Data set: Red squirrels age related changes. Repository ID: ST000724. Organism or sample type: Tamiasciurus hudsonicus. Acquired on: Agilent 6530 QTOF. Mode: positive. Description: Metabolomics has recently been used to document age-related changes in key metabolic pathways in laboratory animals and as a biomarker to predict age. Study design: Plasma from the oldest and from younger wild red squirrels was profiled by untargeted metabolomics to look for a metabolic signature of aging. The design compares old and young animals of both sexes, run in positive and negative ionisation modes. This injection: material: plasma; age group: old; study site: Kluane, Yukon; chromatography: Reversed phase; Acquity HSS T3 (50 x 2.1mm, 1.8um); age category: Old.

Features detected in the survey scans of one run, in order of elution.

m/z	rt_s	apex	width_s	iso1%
142.063	1026	4.0e3	10	-
329.128	1026	5.5e3	4	17
162.578	1026	3.9e3	5	-
225.148	1027	3.3e3	30	-
287.222	1027	1.5e4	4	19
269.210	1027	9.0e3	5	21
548.298	1029	3.1e3	5	36
233.152	1029	3.0e3	6	22
223.167	1030	9.5e3	5	17
257.172	1030	3.7e3	4	-
201.185	1031	4.0e3	5	23
251.128	1031	1.1e4	4	17
274.275	1031	9.4e3	5	21
211.134	1031	3.6e3	6	-
143.994	1032	3.0e3	5	-
295.220	1032	2.8e3	4	-
312.208	1033	4.6e3	6	-
584.356	1033	4.4e3	5	27
285.207	1034	1.1e4	5	19
239.162	1034	2.8e3	7	18
267.195	1035	1.5e4	4	-
249.183	1035	1.5e4	4	17
341.168	1035	4.8e3	5	23
303.217	1035	4.2e3	5	19
276.200	1035	6.2e3	5	29
185.153	1036	2.8e3	8	-
182.985	1037	1.1e4	628	13
207.137	1037	3.7e3	8	-
508.270	1037	3.7e3	5	32
508.266	1038	3.7e3	5	32
193.123	1038	3.4e3	7	-
343.174	1038	2.9e3	3	-
349.203	1040	3.4e3	7	28
550.314	1041	1.1e4	5	29
371.184	1041	3.0e3	4	-
335.188	1042	3.6e3	4	-
345.168	1045	8.0e3	5	19
343.178	1046	5.2e3	11	24
383.170	1047	6.5e3	10	20
311.187	1048	1.6e4	5	23
